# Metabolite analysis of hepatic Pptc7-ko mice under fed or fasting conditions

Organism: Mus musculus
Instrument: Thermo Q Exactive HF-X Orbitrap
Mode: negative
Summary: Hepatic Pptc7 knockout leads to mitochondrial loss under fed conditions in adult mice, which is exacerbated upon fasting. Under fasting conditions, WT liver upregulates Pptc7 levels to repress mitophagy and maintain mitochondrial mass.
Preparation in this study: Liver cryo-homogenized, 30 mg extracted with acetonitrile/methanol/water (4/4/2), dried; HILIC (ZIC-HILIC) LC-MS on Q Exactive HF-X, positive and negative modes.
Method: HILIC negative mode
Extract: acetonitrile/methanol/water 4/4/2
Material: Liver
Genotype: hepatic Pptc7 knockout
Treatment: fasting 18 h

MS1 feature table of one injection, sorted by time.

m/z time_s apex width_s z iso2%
171.027 468 2.4e7 6 - -
253.217 468 9.1e6 3 1 -
281.051 468 6.0e6 7 1 -
221.012 468 2.0e7 4 1 4
201.037 468 2.0e7 5 1 1
89.023 469 6.4e8 5 1 1
227.201 471 8.1e6 3 1 -
452.278 473 6.4e6 3 1 4
157.036 474 2.8e7 5 1 1
554.346 475 1.5e7 5 1 6
190.859 478 8.8e6 2 - -
192.856 478 5.1e6 2 - -
163.839 479 1.6e7 5 - -
255.822 479 1.2e7 2 - -
257.819 479 1.2e7 2 - -
209.948 479 3.3e8 3 1 14
197.807 479 1.1e7 4 - -
195.810 479 8.7e6 4 - -
182.929 480 1.3e8 3 1 46
186.924 480 5.7e6 3 - -
155.910 480 2.9e7 3 - -
157.907 480 2.3e7 3 - -
160.841 480 1.6e7 9 1 94
159.905 480 5.1e6 3 - -
92.927 482 1.7e7 6 - -
94.924 482 1.1e7 6 - -
128.034 484 2.2e7 4 1 -
142.050 484 5.6e6 4 1 -
156.911 484 5.4e6 8 - -
208.934 484 3.2e7 5 - -
210.931 484 1.3e7 5 - -
134.864 485 1.7e7 6 - -
132.867 485 1.7e7 7 - -
116.971 485 7.0e6 9 1 33
209.948 485 5.7e7 2 1 15
134.894 485 3.4e7 2 - -
165.836 485 1.6e7 3 - -
136.891 485 1.2e7 2 - -
218.103 485 1.1e7 2 1 -
99.008 485 9.3e6 3 1 -
112.987 485 7.9e6 3 1 -
111.008 485 7.6e6 3 1 -
130.956 485 7.2e6 8 - -
129.018 485 7.1e6 3 1 -
167.833 485 5.1e6 2 1 46
226.996 486 9.8e7 3 1 34
142.998 486 4.5e7 26 1 1
208.985 486 2.3e7 6 1 32
82.953 486 1.0e7 3 - -
582.378 487 5.9e6 3 1 6
235.953 487 5.1e6 6 - -
578.346 487 1.1e7 3 1 -
554.346 488 5.3e7 3 1 6
480.309 488 1.7e7 3 1 5
254.015 489 2.5e7 32 1 2
164.071 492 3.6e7 7 1 -
189.040 492 6.0e6 4 1 -
212.090 502 1.4e7 6 1 1
130.086 503 2.7e8 6 1 -
203.082 512 1.5e7 5 1 -
212.090 515 7.3e6 6 1 -
146.965 520 9.2e7 65 - -
148.043 532 1.1e7 6 1 4
156.990 539 6.8e6 97 - -
223.019 539 5.2e6 68 1 -
141.016 540 1.6e8 100 1 -
139.984 540 9.6e6 5 - -
299.006 541 5.0e6 54 1 2
116.034 544 6.4e6 4 1 -
201.025 548 1.9e7 58 1 -
116.034 551 5.1e6 4 1 -
119.034 552 2.6e7 868 - -
198.074 554 5.2e6 7 1 -
116.071 555 1.4e8 5 1 -
176.092 555 1.8e7 5 1 1
179.055 555 8.1e6 15 - -
146.045 555 1.8e7 4 1 -
113.023 555 5.3e6 14 1 -
242.051 556 2.9e7 14 1 2
215.032 556 2.6e7 13 1 33
128.034 559 7.8e6 5 1 -
217.002 562 4.5e7 59 1 1
180.066 564 2.5e7 5 1 1
185.021 565 9.0e6 4 1 1
187.072 568 1.4e7 5 1 1
146.965 573 6.2e7 29 - -
167.020 574 2.0e7 5 1 -
232.924 581 6.5e6 20 - -
254.015 587 4.3e7 10 1 2
114.055 587 2.6e7 5 1 1
226.996 587 7.8e6 29 - -
181.028 587 1.9e7 4 1 4
236.004 587 1.7e7 13 1 2
135.029 588 2.6e7 6 1 1
514.673 588 2.5e7 3 2 -
525.664 588 5.0e6 3 2 -
501.665 589 1.7e7 3 2 -
513.665 589 1.5e7 3 2 -
175.024 590 6.4e8 7 1 1
102.055 590 3.9e7 5 1 1
